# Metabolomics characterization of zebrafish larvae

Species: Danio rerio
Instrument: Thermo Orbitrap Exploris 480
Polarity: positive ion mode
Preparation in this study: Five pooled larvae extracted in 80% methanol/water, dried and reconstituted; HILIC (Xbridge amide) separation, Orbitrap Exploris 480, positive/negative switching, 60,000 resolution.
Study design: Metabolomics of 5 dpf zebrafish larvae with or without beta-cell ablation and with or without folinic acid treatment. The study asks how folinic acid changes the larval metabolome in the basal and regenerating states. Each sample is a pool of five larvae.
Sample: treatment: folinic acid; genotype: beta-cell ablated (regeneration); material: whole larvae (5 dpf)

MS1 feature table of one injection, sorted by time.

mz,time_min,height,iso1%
291.126,2.31,7.8e4,-
161.096,2.31,7.6e4,-
159.080,2.31,7.5e4,-
502.338,2.31,7.5e4,-
302.233,2.32,6.7e5,21
339.253,2.32,4.9e5,16
311.179,2.32,4.7e5,-
271.190,2.32,3.5e5,-
255.159,2.32,3.3e5,-
158.154,2.32,2.8e5,-
334.053,2.32,2.6e5,-
269.175,2.32,2.6e5,-
331.130,2.32,2.5e5,-
291.195,2.32,2.3e5,-
272.185,2.32,2.1e5,-
312.181,2.32,1.9e5,-
418.235,2.32,1.7e5,-
195.138,2.32,1.7e5,-
237.149,2.32,1.6e5,-
293.211,2.32,1.5e5,-
279.159,2.32,1.5e5,-
281.139,2.32,1.4e5,-
308.207,2.32,1.2e5,-
332.280,2.32,1.2e5,-
310.238,2.32,1.2e5,-
333.206,2.32,9.2e4,-
318.137,2.32,8.2e4,-
191.179,2.32,8.0e4,-
287.139,2.32,7.7e4,-
163.112,2.32,7.5e4,-
190.086,2.32,7.2e4,-
294.228,2.34,6.4e5,-
271.101,2.34,5.5e5,15
277.201,2.34,2.9e5,-
300.180,2.34,1.9e5,-
123.080,2.34,1.7e5,-
181.073,2.34,1.2e5,-
307.248,2.34,1.0e5,-
852.518,2.34,9.8e4,-
324.274,2.34,9.6e4,-
178.035,2.34,9.3e4,-
332.234,2.34,9.0e4,-
247.144,2.34,8.6e4,-
242.139,2.34,7.1e4,-
171.138,2.35,5.8e5,-
432.252,2.35,4.3e5,33
97.836,2.35,3.2e5,-
242.212,2.35,2.3e5,-
351.238,2.35,1.7e5,-
97.947,2.35,1.6e5,-
184.060,2.35,1.1e5,-
131.904,2.35,1.1e5,-
254.212,2.35,1.0e5,-
382.244,2.35,9.1e4,-
285.080,2.35,7.7e4,-
854.496,2.36,7.0e5,51
400.306,2.36,6.9e5,22
775.652,2.36,6.0e5,-
279.232,2.36,3.8e5,-
173.154,2.36,3.7e5,-
211.169,2.36,3.7e5,-
193.159,2.36,3.5e5,-
426.306,2.36,3.4e5,29
774.648,2.36,3.2e5,-
292.121,2.36,2.6e5,-
270.243,2.36,2.4e5,-
327.134,2.36,2.3e5,-
302.196,2.36,2.2e5,-
175.148,2.36,2.1e5,-
370.122,2.36,1.9e5,-
278.248,2.36,1.7e5,-
212.118,2.36,1.5e5,-
193.122,2.36,1.5e5,-
758.626,2.36,1.2e5,-
546.364,2.36,1.2e5,-
240.196,2.36,1.1e5,-
280.248,2.36,9.7e4,-
121.101,2.36,8.7e4,-
291.109,2.36,8.6e4,-
581.595,2.36,8.6e4,-
324.202,2.36,8.4e4,-
115.112,2.36,8.3e4,-
229.180,2.36,8.3e4,-
244.191,2.36,7.9e4,-
205.122,2.36,7.4e4,-
203.179,2.36,7.3e4,-
274.165,2.37,7.3e5,13
253.155,2.37,6.7e5,15
183.078,2.37,6.0e5,-
294.264,2.37,3.9e5,-
294.243,2.37,3.8e5,20
254.175,2.37,2.6e5,-
277.237,2.37,2.2e5,-
239.139,2.37,2.2e5,-
255.123,2.37,2.1e5,-
312.253,2.37,2.0e5,-
804.679,2.37,1.9e5,-
239.128,2.37,1.8e5,-
759.629,2.37,1.7e5,-
257.175,2.37,1.6e5,-
226.180,2.37,1.5e5,-
803.676,2.37,1.5e5,-
221.154,2.37,1.5e5,-
167.107,2.37,1.4e5,-
248.059,2.37,1.3e5,-
338.163,2.37,1.3e5,-
354.285,2.37,1.3e5,-
316.175,2.37,1.2e5,-
368.316,2.37,1.1e5,-
773.646,2.37,1.1e5,-
177.127,2.37,1.1e5,-
341.316,2.37,1.0e5,-
230.139,2.37,9.9e4,-
400.233,2.37,9.8e4,-
314.269,2.37,9.3e4,-
209.095,2.37,8.7e4,-
219.174,2.37,8.7e4,-
739.510,2.37,7.9e4,-
374.217,2.37,7.8e4,-
246.170,2.38,2.1e5,-
293.196,2.38,2.0e5,-
310.222,2.38,1.7e5,-
179.143,2.38,1.6e5,-
383.279,2.38,1.3e5,-
143.107,2.38,1.1e5,-
262.165,2.38,9.8e4,-
219.138,2.38,9.5e4,-
266.196,2.39,1.9e5,-
420.278,2.39,1.2e5,-
190.071,2.39,1.1e5,-
284.222,2.39,9.7e4,-
368.210,2.39,9.6e4,-
263.237,2.39,9.6e4,-
280.264,2.40,6.3e5,-
445.120,2.40,3.5e5,45
489.362,2.40,3.3e5,-
291.253,2.40,2.6e5,-
322.078,2.40,2.5e5,-
269.211,2.40,2.5e5,-
269.138,2.40,2.5e5,-
299.062,2.40,2.1e5,-
352.306,2.40,2.1e5,-
301.119,2.40,2.1e5,-
211.133,2.40,2.0e5,-
290.142,2.40,2.0e5,-
522.249,2.40,1.8e5,-
396.332,2.40,1.8e5,-
286.165,2.40,1.7e5,-
179.064,2.40,1.6e5,-
197.154,2.40,1.6e5,-
241.143,2.40,1.5e5,-
225.148,2.40,1.3e5,-
590.390,2.40,1.3e5,-
299.103,2.40,1.3e5,-
149.045,2.40,1.3e5,-
300.110,2.40,1.2e5,-
351.217,2.40,1.2e5,-
335.279,2.40,1.1e5,-
386.254,2.40,1.1e5,-
370.295,2.40,1.1e5,-
251.128,2.40,1.1e5,-
335.102,2.40,1.1e5,-
373.140,2.40,1.1e5,-
153.091,2.40,1.1e5,-
183.138,2.40,1.0e5,-
338.290,2.40,9.9e4,-
295.154,2.40,9.2e4,-
558.422,2.40,9.0e4,-
304.212,2.40,8.0e4,-
215.164,2.40,7.7e4,-
98.060,2.40,7.7e4,-
315.180,2.40,7.4e4,-
194.081,2.40,7.2e4,-
884.537,2.41,6.5e5,-
308.280,2.41,4.0e5,-
272.149,2.41,3.8e5,-
239.164,2.41,3.5e5,-
637.306,2.41,2.2e5,43
484.384,2.41,2.2e5,-
738.507,2.41,2.0e5,-
440.358,2.41,1.9e5,-
288.181,2.41,1.7e5,-
422.130,2.41,1.7e5,-
244.155,2.41,1.6e5,-
322.295,2.41,1.6e5,-
243.159,2.41,1.6e5,-
382.280,2.41,1.5e5,-
260.186,2.41,1.4e5,-
271.154,2.41,1.3e5,-
212.164,2.41,1.3e5,-
366.194,2.41,1.3e5,-
324.290,2.41,1.3e5,-
428.231,2.41,1.3e5,-
220.097,2.41,1.2e5,-
249.149,2.41,1.2e5,-
290.196,2.41,1.2e5,-
224.063,2.41,1.1e5,-
216.159,2.41,1.1e5,-
167.055,2.41,1.1e5,-
350.305,2.41,1.1e5,-
814.558,2.41,1.0e5,-
173.165,2.41,1.0e5,-
384.148,2.41,9.9e4,-
165.127,2.41,8.5e4,-
281.051,2.41,8.4e4,-
354.249,2.41,8.3e4,-
200.165,2.43,5.7e5,12
528.411,2.43,2.3e5,-
832.512,2.43,2.2e5,-
409.133,2.43,1.8e5,-
308.153,2.43,1.8e5,-
260.149,2.43,1.6e5,-
500.380,2.43,1.4e5,-
207.138,2.43,1.3e5,-
332.207,2.43,1.2e5,-
336.148,2.43,1.2e5,-
242.175,2.43,1.2e5,-
161.132,2.43,1.1e5,-
296.152,2.43,1.1e5,-
244.227,2.43,9.3e4,-
195.102,2.43,9.1e4,-
240.080,2.43,8.4e4,-
262.180,2.43,8.0e4,-
151.112,2.43,7.3e4,-
664.463,2.44,6.5e5,37
654.332,2.44,5.1e5,39
292.158,2.44,4.4e5,-
278.142,2.44,4.1e5,-
316.212,2.44,3.4e5,-
320.037,2.44,2.9e5,-
356.073,2.44,2.3e5,-
230.048,2.44,1.8e5,-
572.437,2.44,1.7e5,55
430.280,2.44,1.5e5,-
254.248,2.44,1.5e5,-
304.175,2.44,1.4e5,-
179.107,2.44,1.3e5,-
764.549,2.44,1.2e5,-
281.267,2.44,1.0e5,-
634.416,2.44,1.0e5,-
288.253,2.44,8.9e4,-
218.121,2.44,8.5e4,-
257.138,2.44,7.8e4,-
319.193,2.44,7.3e4,-
169.122,2.44,7.1e4,-
186.149,2.45,7.0e5,-
230.211,2.45,4.2e5,-
708.489,2.45,4.1e5,40
446.095,2.45,4.1e5,20
324.238,2.45,2.9e5,-
263.164,2.45,2.2e5,-
279.093,2.45,1.8e5,-
616.463,2.45,1.8e5,-
213.112,2.45,1.7e5,-
335.294,2.45,1.2e5,-
305.269,2.45,1.1e5,-
508.233,2.45,1.0e5,-
790.559,2.45,1.0e5,-
213.148,2.45,9.8e4,-
414.322,2.45,9.0e4,-
442.338,2.46,3.6e5,22
208.170,2.46,3.2e5,-
752.515,2.46,2.8e5,59
317.113,2.46,2.3e5,-
318.191,2.46,1.9e5,-
77.038,2.46,1.7e5,-
796.543,2.46,1.7e5,42
833.515,2.46,1.2e5,-
240.159,2.46,1.0e5,-
198.149,2.46,1.0e5,-
660.490,2.46,9.6e4,-
231.123,2.46,7.7e4,-
313.085,2.47,3.9e5,-
359.236,2.47,3.6e5,36
293.150,2.47,3.5e5,32
517.331,2.47,2.4e5,-
97.065,2.47,2.1e5,-
180.102,2.47,1.9e5,-
336.326,2.47,1.8e5,-
87.625,2.47,1.7e5,-
863.636,2.47,1.5e5,-
202.144,2.47,1.4e5,-
197.117,2.47,1.3e5,-
310.168,2.47,1.3e5,-
346.223,2.47,1.2e5,-
620.365,2.47,1.1e5,-
540.259,2.47,1.1e5,-
840.570,2.47,1.1e5,-
285.170,2.47,1.0e5,-
284.185,2.47,8.7e4,-
115.075,2.47,8.5e4,-
830.495,2.47,8.1e4,-
464.283,2.47,7.5e4,-
303.073,2.48,4.6e5,-
474.306,2.48,2.4e5,-
185.038,2.48,2.4e5,-
336.311,2.48,2.3e5,-
319.068,2.48,2.3e5,-
285.080,2.48,2.1e5,-
193.101,2.48,2.1e5,-
304.081,2.48,2.0e5,-
201.015,2.48,1.8e5,-
272.222,2.48,1.5e5,-
89.835,2.48,1.3e5,-
319.284,2.48,1.3e5,-
254.212,2.48,1.1e5,-
346.187,2.48,1.0e5,-
451.314,2.48,1.0e5,-
368.001,2.48,9.3e4,-
704.517,2.48,7.8e4,-
342.118,2.48,7.4e4,-
898.544,2.49,4.6e5,62
290.160,2.49,4.1e5,-
782.497,2.49,3.3e5,60
163.133,2.49,2.5e5,-
249.170,2.49,2.1e5,-
198.185,2.49,2.0e5,-
647.503,2.49,2.0e5,-
792.517,2.49,1.8e5,-
790.672,2.49,1.8e5,-
512.416,2.49,1.8e5,-
181.159,2.49,1.6e5,-
340.233,2.49,1.4e5,-
152.040,2.49,1.2e5,-
264.196,2.49,1.2e5,-
229.143,2.49,1.1e5,-
278.160,2.49,1.1e5,-
524.228,2.49,1.0e5,-
93.057,2.49,9.3e4,-
617.466,2.49,8.5e4,-
163.148,2.49,7.4e4,-
274.111,2.50,3.5e5,-
367.269,2.50,3.4e5,-
168.035,2.50,2.7e5,-
468.390,2.50,2.5e5,-
424.364,2.50,2.0e5,-
336.202,2.50,1.9e5,-
380.337,2.50,1.8e5,-
223.133,2.50,1.8e5,-
621.488,2.50,1.7e5,-
600.469,2.50,1.5e5,-
301.165,2.50,1.5e5,-
283.154,2.50,1.4e5,-
438.379,2.50,1.0e5,-
389.251,2.50,9.4e4,-
778.568,2.50,9.0e4,-
371.004,2.50,7.5e4,-
151.033,2.52,5.3e5,-
274.201,2.52,1.8e5,-
409.245,2.52,1.6e5,-
155.107,2.52,1.3e5,-
261.124,2.52,1.3e5,-
343.259,2.52,1.3e5,-
170.046,2.52,1.1e5,-
750.538,2.52,1.0e5,-
119.060,2.52,1.0e5,-
251.139,2.53,2.9e5,-
87.625,2.53,2.3e5,-
556.442,2.53,2.2e5,-
169.086,2.53,1.9e5,-
599.624,2.53,1.8e5,-
135.055,2.53,1.4e5,-
350.327,2.53,1.3e5,-
388.234,2.53,1.2e5,-
256.227,2.53,8.9e4,-
806.570,2.54,6.5e5,49
518.333,2.54,3.4e5,35
791.675,2.54,2.5e5,-
113.096,2.54,2.4e5,-
366.003,2.54,1.4e5,-
598.621,2.54,1.3e5,-
644.495,2.54,1.2e5,-
780.555,2.54,9.3e4,69
395.229,2.54,8.4e4,-
173.117,2.54,8.0e4,-
207.159,2.54,8.0e4,-
332.160,2.54,7.9e4,-
394.353,2.54,7.6e4,-
857.517,2.55,6.2e5,47
455.051,2.55,3.8e5,19
257.995,2.55,2.2e5,-
247.154,2.55,1.2e5,-
304.212,2.55,8.6e4,-
326.254,2.56,6.5e5,21
269.086,2.56,6.3e5,18
87.736,2.56,1.3e5,-
210.103,2.56,1.3e5,-
324.993,2.56,1.2e5,-
202.180,2.56,1.1e5,-
257.222,2.57,6.3e5,18
649.519,2.57,4.7e5,40
786.601,2.57,2.9e5,54
240.196,2.57,2.2e5,-
228.079,2.57,2.1e5,-
345.221,2.57,2.1e5,-
100.063,2.57,1.7e5,-
204.105,2.57,1.6e5,-
784.585,2.57,1.4e5,-
276.127,2.57,1.1e5,-
258.206,2.57,1.0e5,-
